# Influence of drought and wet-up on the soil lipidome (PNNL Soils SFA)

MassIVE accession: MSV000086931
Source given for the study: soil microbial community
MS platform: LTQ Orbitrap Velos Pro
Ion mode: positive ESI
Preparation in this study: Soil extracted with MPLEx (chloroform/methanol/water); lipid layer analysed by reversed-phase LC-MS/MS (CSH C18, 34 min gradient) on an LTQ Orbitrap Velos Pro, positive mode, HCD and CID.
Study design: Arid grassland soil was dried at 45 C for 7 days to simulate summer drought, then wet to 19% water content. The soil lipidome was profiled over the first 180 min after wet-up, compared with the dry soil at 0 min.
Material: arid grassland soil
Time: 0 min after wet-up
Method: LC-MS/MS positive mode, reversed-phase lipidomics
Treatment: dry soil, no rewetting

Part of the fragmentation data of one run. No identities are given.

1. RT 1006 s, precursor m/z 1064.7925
627.490 ... 100, 1046.860 ... 40, 641.465 ... 40, 609.457 ... 39, 623.467 ... 14, 933.846 ... 7, 558.472 ... 7, 915.764 ... 4, 591.434 ... 4, 645.435 ... 3, 572.519 ... 2, 605.348 ... 2, 951.898 ... 2, 496.430 ... 2, 478.443 ... 2, 852.802 ... 1, 1028.902 ... 1, 834.838 ... 1, 733.712 ... 1, 659.547 ... 1

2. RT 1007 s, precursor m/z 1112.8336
766.732 ... 100, 898.754 ... 49, 1080.863 ... 19, 734.732 ... 13, 862.773 ... 12, 980.824 ... 10, 1044.833 ... 8, 1112.825 ... 8, 1094.902 ... 8, 702.781 ... 7, 844.727 ... 6, 866.774 ... 6, 830.717 ... 6, 880.746 ... 5, 1008.911 ... 5, 1076.958 ... 4, 834.751 ... 3, 670.655 ... 3, 1048.816 ... 3, 1012.813 ... 3, 798.798 ... 3, 1026.854 ... 2, 876.756 ... 2, 1022.883 ... 2, 808.800 ... 2, 767.770 ... 2, 882.712 ... 1, 948.864 ... 1

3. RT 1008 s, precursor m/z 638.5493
132.021 ... 100, 620.604 ... 57, 619.615 ... 9, 621.600 ... 8, 606.606 ... 5, 602.552 ... 5, 582.275 ... 4, 592.511 ... 2, 497.652 ... 2, 610.573 ... 2, 580.663 ... 2, 146.049 ... 1, 382.473 ... 1, 603.515 ... 1, 411.500 ... 1, 570.401 ... 1, 372.215 ... 1, 601.619 ... 1

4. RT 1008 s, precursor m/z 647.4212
591.359 ... 100, 647.421 ... 84, 535.296 ... 55, 479.234 ... 7

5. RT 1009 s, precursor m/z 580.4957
563.468 ... 100, 562.815 ... 30, 353.131 ... 14, 561.948 ... 9, 367.160 ... 4

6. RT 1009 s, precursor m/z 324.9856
307.219 ... 100, 306.214 ... 16, 289.250 ... 15, 225.073 ... 10, 205.071 ... 10, 296.889 ... 6, 293.092 ... 6, 203.138 ... 6, 173.120 ... 5, 201.002 ... 5, 241.137 ... 5, 295.094 ... 5, 135.108 ... 5, 308.862 ... 5, 239.123 ... 4, 149.057 ... 4, 233.266 ... 4, 109.068 ... 4, 265.286 ... 4, 215.262 ... 4, 269.174 ... 4, 226.182 ... 4, 185.064 ... 4, 97.135 ... 3, 229.205 ... 3, 227.085 ... 3, 267.150 ... 3, 251.118 ... 3

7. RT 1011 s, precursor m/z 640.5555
622.546 ... 100, 132.003 ... 67, 133.028 ... 31, 324.237 ... 13, 621.603 ... 11, 612.408 ... 11, 604.496 ... 8, 134.065 ... 8, 623.346 ... 7, 352.264 ... 6, 596.619 ... 5, 580.389 ... 4, 325.268 ... 3, 608.393 ... 3, 584.307 ... 3, 492.412 ... 3, 383.305 ... 2, 402.291 ... 2, 146.063 ... 2, 493.323 ... 2, 385.337 ... 2, 364.299 ... 2, 556.387 ... 2, 581.659 ... 2, 340.354 ... 2, 527.370 ... 2, 384.326 ... 2, 380.371 ... 2

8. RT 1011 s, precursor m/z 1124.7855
661.391 ... 100, 643.378 ... 44, 1066.851 ... 36, 1106.831 ... 36, 675.419 ... 18, 657.513 ... 9, 592.362 ... 4, 1065.811 ... 4, 642.417 ... 4, 629.503 ... 4, 625.430 ... 3, 628.365 ... 3, 1080.734 ... 3, 959.873 ... 3, 1088.835 ... 2, 627.347 ... 2, 1107.697 ... 2, 1096.864 ... 2, 644.309 ... 2, 1067.613 ... 1, 1092.871 ... 1, 941.645 ... 1, 662.712 ... 1, 641.404 ... 1, 655.530 ... 1, 647.412 ... 1, 478.466 ... 1, 846.702 ... 1

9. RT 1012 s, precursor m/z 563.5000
563.494 ... 100, 545.508 ... 74, 353.141 ... 37, 263.179 ... 34, 544.629 ... 33, 423.239 ... 31, 495.316 ... 30, 245.162 ... 25, 237.125 ... 16, 327.289 ... 16, 507.273 ... 15, 367.136 ... 13, 439.379 ... 12, 313.156 ... 10, 527.453 ... 9, 156.936 ... 9, 265.175 ... 9, 251.255 ... 8, 299.230 ... 8, 149.049 ... 6, 151.153 ... 6, 165.089 ... 6, 359.127 ... 6, 489.524 ... 6, 135.132 ... 6, 175.067 ... 5, 179.076 ... 5, 161.128 ... 5

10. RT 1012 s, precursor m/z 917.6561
639.243 ... 100, 132.102 ... 23, 579.223 ... 21, 605.238 ... 10, 899.530 ... 8, 545.218 ... 8, 595.250 ... 5, 867.499 ... 5, 621.234 ... 5, 566.212 ... 4, 839.511 ... 4, 638.235 ... 4, 563.231 ... 4, 857.524 ... 3, 580.231 ... 2, 607.259 ... 2, 573.211 ... 2, 825.751 ... 1, 324.965 ... 1, 663.220 ... 1, 674.547 ... 1, 290.767 ... 1, 767.323 ... 1, 521.850 ... 1, 471.538 ... 1, 675.483 ... 1

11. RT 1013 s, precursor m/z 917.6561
639.317 ... 100, 899.656 ... 82, 900.698 ... 9, 881.772 ... 8, 885.568 ... 5, 640.322 ... 4, 859.785 ... 4, 898.619 ... 3, 859.038 ... 2, 871.730 ... 2, 857.709 ... 2, 882.730 ... 2, 849.881 ... 2, 849.187 ... 2, 607.386 ... 1, 621.373 ... 1, 638.423 ... 1, 823.744 ... 1, 828.823 ... 1, 873.799 ... 1, 841.821 ... 1, 747.448 ... 1, 593.444 ... 1, 817.790 ... 1, 609.466 ... 1, 591.456 ... 1, 837.863 ... 1, 889.801 ... 1

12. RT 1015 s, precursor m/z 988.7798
970.925 ... 100

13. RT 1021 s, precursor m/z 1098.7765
661.443 ... 100, 643.432 ... 45, 1080.902 ... 27, 633.396 ... 24, 615.413 ... 19, 625.494 ... 6, 933.838 ... 6, 592.458 ... 4, 647.509 ... 3, 915.678 ... 3, 644.169 ... 2, 1062.912 ... 2, 679.612 ... 2, 898.641 ... 2, 597.502 ... 1, 1066.910 ... 1, 550.394 ... 1, 651.567 ... 1, 1071.124 ... 1, 1054.772 ... 1, 675.621 ... 1, 629.523 ... 1, 496.304 ... 1

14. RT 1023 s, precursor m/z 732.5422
184.031 ... 100, 184.996 ... 21, 714.638 ... 5, 713.670 ... 4, 186.004 ... 3, 477.401 ... 2, 470.501 ... 1, 495.396 ... 1, 496.438 ... 1

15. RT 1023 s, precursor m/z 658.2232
237.079 ... 100, 239.075 ... 42, 238.079 ... 28, 163.060 ... 7, 311.098 ... 5, 313.094 ... 4, 312.098 ... 2, 165.056 ... 2, 281.050 ... 1, 164.060 ... 1

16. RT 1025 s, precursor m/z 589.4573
571.531 ... 100, 570.631 ... 38, 277.161 ... 34, 375.263 ... 20, 179.139 ... 13, 531.366 ... 13, 385.200 ... 11, 572.529 ... 10, 542.525 ... 10, 553.518 ... 9, 265.246 ... 8, 295.192 ... 8, 251.214 ... 7, 533.362 ... 6, 313.314 ... 4, 561.467 ... 3, 554.496 ... 3, 552.663 ... 3, 304.339 ... 3, 557.412 ... 3, 279.203 ... 3, 339.356 ... 3, 247.183 ... 3, 161.125 ... 3, 529.537 ... 2, 325.238 ... 2, 307.222 ... 2, 177.096 ... 2

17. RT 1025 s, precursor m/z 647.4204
591.382 ... 100, 535.325 ... 11, 629.591 ... 9, 592.132 ... 4, 628.790 ... 2, 605.702 ... 2, 506.525 ... 1

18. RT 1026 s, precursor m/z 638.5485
131.994 ... 100, 620.578 ... 52, 619.923 ... 10, 621.547 ... 6, 606.663 ... 5, 602.397 ... 4, 603.613 ... 3, 382.271 ... 2, 536.562 ... 2, 578.482 ... 2, 584.631 ... 2, 582.396 ... 2, 538.285 ... 1, 585.511 ... 1, 610.714 ... 1, 146.022 ... 1, 570.146 ... 1, 581.574 ... 1, 132.893 ... 1, 429.331 ... 1, 592.717 ... 1, 414.295 ... 1, 411.283 ... 1

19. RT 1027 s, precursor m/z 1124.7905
661.448 ... 100, 643.451 ... 51, 1106.974 ... 25, 675.500 ... 10, 625.381 ... 5, 657.491 ... 4, 592.463 ... 4, 959.817 ... 4, 679.553 ... 3, 941.733 ... 2, 1088.993 ... 1, 662.273 ... 1, 1066.976 ... 1, 924.881 ... 1, 478.345 ... 1, 1096.975 ... 1

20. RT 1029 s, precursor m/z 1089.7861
190.107 ... 100, 172.097 ... 25, 154.087 ... 24, 208.118 ... 24, 653.013 ... 21, 579.522 ... 20, 122.856 ... 19, 448.095 ... 18, 113.050 ... 18, 267.316 ... 17, 1003.117 ... 17, 782.629 ... 17, 736.930 ... 16, 453.201 ... 15, 503.914 ... 15, 313.057 ... 15, 143.167 ... 15, 255.765 ... 15

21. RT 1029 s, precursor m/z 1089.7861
1071.866 ... 100, 1053.859 ... 41, 1072.757 ... 4, 1036.035 ... 4, 1057.784 ... 2, 811.189 ... 2, 1054.818 ... 2, 943.712 ... 1, 1027.764 ... 1, 1021.920 ... 1, 1017.996 ... 1, 1045.873 ... 1, 1025.862 ... 1

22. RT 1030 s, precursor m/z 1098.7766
661.411 ... 100, 643.425 ... 49, 1080.836 ... 22, 592.372 ... 6, 625.473 ... 5, 633.274 ... 5, 933.694 ... 3, 615.406 ... 3, 662.368 ... 2, 496.311 ... 2, 679.356 ... 2, 629.461 ... 2, 647.418 ... 2, 1062.762 ... 1, 1080.206 ... 1, 915.746 ... 1, 951.660 ... 1, 409.258 ... 1, 1054.927 ... 1, 1081.880 ... 1

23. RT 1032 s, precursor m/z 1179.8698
1161.838 ... 100, 1162.764 ... 16, 1034.876 ... 14, 1147.829 ... 10, 962.798 ... 10, 669.109 ... 10, 1143.920 ... 10, 1087.757 ... 8, 963.705 ... 7, 961.951 ... 7, 1122.881 ... 7, 1153.259 ... 7, 902.302 ... 7, 918.529 ... 6, 1164.697 ... 6, 613.605 ... 6, 1170.901 ... 5, 975.545 ... 5, 998.123 ... 5, 877.866 ... 5, 597.694 ... 5, 1062.843 ... 5, 778.771 ... 4, 919.778 ... 4, 753.446 ... 4, 1134.244 ... 4, 1031.864 ... 4, 977.703 ... 4

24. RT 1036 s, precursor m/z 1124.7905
661.395 ... 100, 643.409 ... 52, 647.400 ... 43, 1106.779 ... 32, 629.396 ... 24, 625.356 ... 6, 941.748 ... 4, 592.437 ... 4, 959.858 ... 4, 578.269 ... 4, 679.553 ... 3, 611.316 ... 3, 675.504 ... 3, 1066.696 ... 2, 1088.872 ... 2, 662.116 ... 2, 665.430 ... 2, 512.378 ... 1, 1081.142 ... 1, 478.318 ... 1, 630.398 ... 1, 657.545 ... 1, 1107.515 ... 1, 530.348 ... 1, 878.691 ... 1

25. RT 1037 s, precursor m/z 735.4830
717.625 ... 100, 716.632 ... 49, 622.568 ... 28, 633.552 ... 20, 699.616 ... 12, 635.587 ... 11, 693.656 ... 9, 636.598 ... 8, 718.600 ... 8, 707.708 ... 7, 615.479 ... 5, 698.681 ... 5, 677.634 ... 5, 703.724 ... 4, 563.630 ... 4, 411.356 ... 4, 648.594 ... 4, 604.555 ... 4, 634.673 ... 4, 689.630 ... 4, 667.533 ... 4, 423.391 ... 3, 245.206 ... 3, 690.620 ... 3, 649.584 ... 3, 562.749 ... 3, 617.659 ... 3, 691.672 ... 3

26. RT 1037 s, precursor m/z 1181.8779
1163.946 ... 100, 1146.071 ... 21, 1149.833 ... 17, 1135.977 ... 10, 1164.910 ... 10, 903.704 ... 9, 1113.983 ... 8, 965.001 ... 7, 1095.706 ... 7, 1037.043 ... 7, 1125.523 ... 7, 699.498 ... 6, 1124.052 ... 6, 1064.805 ... 6, 1001.080 ... 6, 1038.686 ... 6, 1127.812 ... 5, 771.080 ... 5, 655.508 ... 5, 904.587 ... 5, 1058.666 ... 5, 1006.004 ... 5, 1146.996 ... 4, 1110.144 ... 4, 833.415 ... 4, 1162.450 ... 4, 1105.802 ... 4, 1138.055 ... 4

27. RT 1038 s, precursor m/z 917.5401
639.292 ... 100, 899.550 ... 100, 889.628 ... 18, 551.272 ... 7, 638.411 ... 5, 621.258 ... 4, 900.553 ... 3, 624.624 ... 2, 595.339 ... 2, 881.572 ... 2, 577.624 ... 2, 625.655 ... 1, 623.262 ... 1, 873.639 ... 1, 640.433 ... 1, 605.411 ... 1

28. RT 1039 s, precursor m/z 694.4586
676.664 ... 100, 677.507 ... 93, 553.516 ... 19, 675.669 ... 19, 658.681 ... 11, 184.006 ... 4, 454.516 ... 3, 514.611 ... 3, 458.383 ... 2, 651.577 ... 2, 659.675 ... 2, 657.635 ... 2, 662.679 ... 2, 472.468 ... 1, 621.604 ... 1, 351.344 ... 1, 666.595 ... 1, 634.636 ... 1, 636.600 ... 1, 532.501 ... 1, 649.664 ... 1, 539.648 ... 1, 496.582 ... 1

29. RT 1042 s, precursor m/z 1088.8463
1070.928 ... 100, 1052.926 ... 56, 1035.023 ... 2, 1053.770 ... 1, 1072.011 ... 1

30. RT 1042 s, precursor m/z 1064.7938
609.395 ... 100, 507.415 ... 86, 592.504 ... 61, 591.387 ... 50, 620.495 ... 49, 496.312 ... 38, 410.398 ... 36, 296.196 ... 35, 314.207 ... 32, 201.123 ... 31, 438.393 ... 30, 397.245 ... 28, 627.401 ... 26, 478.302 ... 23, 427.292 ... 22, 173.128 ... 20, 525.426 ... 20, 510.325 ... 17, 581.402 ... 16, 574.494 ... 15, 183.112 ... 14, 409.281 ... 14, 231.171 ... 12, 638.509 ... 12, 468.318 ... 12, 379.236 ... 12, 514.316 ... 11, 733.578 ... 10

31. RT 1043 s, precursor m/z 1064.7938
627.470 ... 100, 609.445 ... 41, 1046.821 ... 33, 558.430 ... 6, 591.424 ... 5, 933.835 ... 4, 915.739 ... 3, 645.497 ... 3, 1047.660 ... 3, 478.355 ... 2, 951.815 ... 2, 852.719 ... 2, 1028.842 ... 2, 496.378 ... 1, 864.655 ... 1, 733.457 ... 1

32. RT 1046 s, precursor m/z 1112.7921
661.406 ... 100, 1094.857 ... 32, 643.400 ... 24, 675.452 ... 5, 629.597 ... 5, 647.378 ... 5, 625.465 ... 4, 766.761 ... 4, 1068.864 ... 3, 657.444 ... 3, 1076.900 ... 3, 947.736 ... 3, 999.774 ... 3, 981.059 ... 2, 1095.838 ... 2, 662.434 ... 2, 929.984 ... 1, 564.496 ... 1, 902.826 ... 1, 804.550 ... 1, 1069.984 ... 1, 592.279 ... 1, 689.726 ... 1, 1085.091 ... 1, 898.840 ... 1

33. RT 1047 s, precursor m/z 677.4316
621.432 ... 100, 659.589 ... 17, 471.286 ... 8, 522.523 ... 8, 565.357 ... 7, 658.658 ... 6, 415.226 ... 4, 184.037 ... 3, 536.525 ... 3, 603.435 ... 2, 521.526 ... 2, 641.584 ... 1

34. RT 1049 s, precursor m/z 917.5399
899.566 ... 100, 639.300 ... 50, 624.649 ... 10, 625.653 ... 9, 889.650 ... 9, 551.286 ... 4, 881.680 ... 3, 900.399 ... 3, 638.525 ... 2, 621.387 ... 2

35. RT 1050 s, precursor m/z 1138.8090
661.414 ... 100, 643.454 ... 23, 1120.837 ... 19, 973.651 ... 4, 675.453 ... 4, 625.413 ... 3, 662.372 ... 2, 663.294 ... 2, 1094.868 ... 2, 1103.136 ... 2, 592.188 ... 2, 657.426 ... 1, 1121.760 ... 1, 864.950 ... 1, 1080.932 ... 1, 1106.970 ... 1, 1110.819 ... 1, 709.448 ... 1, 1108.809 ... 1, 479.451 ... 1

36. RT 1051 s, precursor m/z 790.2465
772.693 ... 100, 503.073 ... 47, 741.073 ... 42, 771.711 ... 35, 429.067 ... 26, 755.299 ... 17, 445.135 ... 13, 754.640 ... 13, 355.095 ... 12, 281.070 ... 11, 371.027 ... 10, 753.890 ... 5, 633.537 ... 5, 773.672 ... 5, 762.647 ... 5, 519.225 ... 4, 184.100 ... 4, 512.327 ... 3, 266.975 ... 3, 610.592 ... 3, 722.378 ... 3, 415.170 ... 3, 523.358 ... 3, 730.822 ... 3, 592.616 ... 3, 549.494 ... 3, 736.782 ... 3, 297.089 ... 2

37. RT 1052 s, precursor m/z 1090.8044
627.437 ... 100, 1072.849 ... 58, 609.423 ... 37, 1054.842 ... 21, 591.411 ... 4, 959.893 ... 4, 558.339 ... 4, 977.830 ... 3, 645.580 ... 3, 941.798 ... 3, 777.604 ... 2, 629.006 ... 1, 496.358 ... 1, 1058.771 ... 1, 1022.916 ... 1

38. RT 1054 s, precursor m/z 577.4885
367.183 ... 100, 559.525 ... 48, 558.553 ... 23, 265.207 ... 15, 211.088 ... 14, 327.356 ... 8, 156.996 ... 8, 247.209 ... 5, 541.563 ... 5, 313.249 ... 4, 560.518 ... 4, 503.575 ... 4, 251.182 ... 3, 139.050 ... 3, 521.448 ... 3, 531.560 ... 2, 540.710 ... 2, 239.274 ... 2, 311.215 ... 2, 135.118 ... 2, 233.217 ... 2, 509.426 ... 2, 149.112 ... 2, 121.073 ... 2, 237.210 ... 2, 549.489 ... 2, 279.280 ... 2, 321.304 ... 2

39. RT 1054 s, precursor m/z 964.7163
567.566 ... 100, 566.574 ... 89, 565.575 ... 47, 946.833 ... 32, 757.661 ... 15, 947.754 ... 12, 549.647 ... 9, 548.593 ... 9, 756.886 ... 9, 946.074 ... 7, 686.432 ... 7, 756.005 ... 6, 381.242 ... 6, 547.675 ... 5, 928.764 ... 4, 531.608 ... 4, 685.411 ... 4, 530.565 ... 3, 929.686 ... 3, 932.695 ... 3, 382.274 ... 3, 754.986 ... 3, 568.336 ... 2, 529.607 ... 2, 851.883 ... 2, 383.304 ... 2, 850.882 ... 2, 513.651 ... 2

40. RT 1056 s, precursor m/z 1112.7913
661.442 ... 100, 643.437 ... 43, 1094.887 ... 25, 625.463 ... 5, 675.482 ... 5, 592.416 ... 4, 929.840 ... 4, 947.794 ... 3, 657.501 ... 3, 629.441 ... 2, 647.446 ... 2, 679.512 ... 2, 1076.869 ... 1, 1085.032 ... 1, 1095.856 ... 1, 496.440 ... 1, 662.212 ... 1

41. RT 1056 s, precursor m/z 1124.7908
661.416 ... 100, 643.430 ... 45, 1106.844 ... 26, 625.510 ... 7, 959.868 ... 4, 592.534 ... 4, 647.356 ... 3, 941.838 ... 2, 1088.821 ... 2, 629.510 ... 2, 1080.826 ... 2, 662.395 ... 2, 679.521 ... 1, 977.907 ... 1, 1096.645 ... 1

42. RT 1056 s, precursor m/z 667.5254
649.625 ... 100, 513.514 ... 67, 269.258 ... 48, 379.348 ... 46, 593.544 ... 45, 495.527 ... 32, 648.664 ... 28, 397.324 ... 27, 285.232 ... 16, 303.301 ... 16, 211.031 ... 13, 439.303 ... 10, 267.252 ... 10, 457.353 ... 10, 631.639 ... 9, 410.421 ... 8, 365.304 ... 7, 155.060 ... 6, 520.401 ... 6, 322.240 ... 6, 337.302 ... 5, 543.229 ... 4, 299.324 ... 4, 411.498 ... 4, 650.668 ... 4, 323.274 ... 4, 383.366 ... 4, 639.580 ... 4

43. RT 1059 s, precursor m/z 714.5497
184.073 ... 100, 104.107 ... 25, 573.504 ... 8, 452.312 ... 7, 678.608 ... 6, 166.062 ... 5, 555.495 ... 5, 168.078 ... 4, 696.641 ... 4, 122.059 ... 4, 537.485 ... 3, 169.026 ... 3, 95.085 ... 3, 109.101 ... 3, 294.314 ... 2, 660.585 ... 2, 282.278 ... 2, 490.327 ... 2, 695.643 ... 2, 264.267 ... 1, 210.088 ... 1, 123.117 ... 1, 312.326 ... 1, 135.116 ... 1, 302.285 ... 1, 107.085 ... 1, 278.244 ... 1, 314.269 ... 1

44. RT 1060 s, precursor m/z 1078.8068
627.444 ... 100, 1060.836 ... 37, 609.411 ... 23, 1061.838 ... 6, 947.894 ... 5, 641.480 ... 4, 1043.885 ... 3, 1051.029 ... 3, 929.775 ... 3, 966.020 ... 3, 1009.991 ... 3, 591.616 ... 2, 1042.799 ... 2, 628.308 ... 2, 1046.984 ... 2, 866.873 ... 2, 478.465 ... 2, 1059.945 ... 2, 655.566 ... 2, 1017.841 ... 1, 834.867 ... 1, 452.392 ... 1, 654.940 ... 1, 1034.955 ... 1, 514.356 ... 1, 736.163 ... 1, 925.883 ... 1, 782.334 ... 1

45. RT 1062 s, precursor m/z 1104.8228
627.434 ... 100, 1086.924 ... 42, 1046.986 ... 20, 609.537 ... 19, 1068.881 ... 6, 641.574 ... 4, 591.412 ... 3, 655.729 ... 3, 1051.190 ... 3, 973.729 ... 3, 608.851 ... 3, 1032.137 ... 2, 1044.841 ... 2, 1072.800 ... 2, 736.515 ... 2, 790.491 ... 2, 1060.908 ... 2, 1048.755 ... 2, 991.759 ... 2, 622.727 ... 2, 1088.055 ... 2, 1047.966 ... 2, 1033.846 ... 2, 1028.803 ... 2, 526.315 ... 2, 750.772 ... 2, 409.438 ... 2, 822.826 ... 1

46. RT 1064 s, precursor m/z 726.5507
708.638 ... 100, 585.571 ... 46, 707.744 ... 23, 546.509 ... 12, 690.689 ... 9, 709.664 ... 8, 567.621 ... 6, 683.340 ... 6, 668.559 ... 4, 472.432 ... 3, 471.449 ... 3, 584.725 ... 3, 489.477 ... 3, 564.514 ... 3, 691.677 ... 2, 694.723 ... 2, 689.717 ... 2, 453.301 ... 2, 665.752 ... 2, 666.660 ... 1, 528.677 ... 1, 672.726 ... 1, 521.575 ... 1, 490.486 ... 1, 693.742 ... 1

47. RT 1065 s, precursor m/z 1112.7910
661.421 ... 100, 643.398 ... 51, 1094.799 ... 26, 675.422 ... 20, 647.370 ... 11, 657.536 ... 9, 629.351 ... 8, 625.468 ... 6, 592.454 ... 6, 947.788 ... 3, 929.833 ... 2, 751.711 ... 1, 679.486 ... 1, 496.336 ... 1, 1076.819 ... 1, 606.375 ... 1

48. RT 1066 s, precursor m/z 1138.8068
661.410 ... 100, 643.405 ... 50, 1120.873 ... 29, 675.419 ... 24, 657.440 ... 12, 592.363 ... 7, 625.474 ... 7, 973.820 ... 4, 1080.854 ... 3, 662.441 ... 2, 955.725 ... 2, 544.340 ... 2, 644.045 ... 2, 1102.889 ... 1, 628.447 ... 1, 1080.135 ... 1, 526.240 ... 1, 606.520 ... 1, 629.468 ... 1, 991.730 ... 1, 860.485 ... 1, 878.861 ... 1, 679.377 ... 1

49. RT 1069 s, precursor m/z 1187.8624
1169.859 ... 100, 1171.007 ... 28, 1129.878 ... 22, 1152.954 ... 18, 663.611 ... 18, 967.532 ... 16, 1155.913 ... 16, 877.686 ... 13, 846.080 ... 12, 1129.026 ... 12, 502.326 ... 12, 1152.195 ... 12, 1053.874 ... 12, 970.301 ... 11, 640.974 ... 11, 996.616 ... 10, 688.600 ... 10, 714.008 ... 10, 292.180 ... 10, 673.503 ... 9, 1101.715 ... 9, 761.435 ... 9, 561.875 ... 9, 623.547 ... 8, 747.682 ... 8, 891.429 ... 8, 848.284 ... 8, 959.883 ... 8

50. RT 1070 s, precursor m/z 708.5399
184.073 ... 100, 276.268 ... 75, 252.232 ... 28, 510.466 ... 25, 185.076 ... 23, 482.471 ... 15, 348.289 ... 11, 528.475 ... 11, 498.467 ... 10, 259.241 ... 9, 294.278 ... 9, 186.077 ... 8, 512.481 ... 5, 530.492 ... 4, 318.279 ... 4, 95.085 ... 3, 133.101 ... 3, 97.101 ... 3, 147.117 ... 3, 330.278 ... 2, 111.116 ... 2, 366.300 ... 2, 235.205 ... 2, 119.085 ... 2, 123.117 ... 2, 109.101 ... 2, 135.117 ... 2, 96.080 ... 2

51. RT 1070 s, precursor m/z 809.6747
184.073 ... 100, 185.077 ... 29, 186.077 ... 22, 525.322 ... 5, 791.621 ... 4, 255.231 ... 4, 527.331 ... 3, 187.081 ... 3, 124.999 ... 2, 807.981 ... 2, 225.206 ... 2, 351.955 ... 2, 233.752 ... 2, 189.948 ... 2, 604.940 ... 2, 109.920 ... 2, 469.103 ... 2, 124.074 ... 2, 271.271 ... 2, 447.048 ... 2, 454.274 ... 2, 383.782 ... 2, 165.869 ... 2
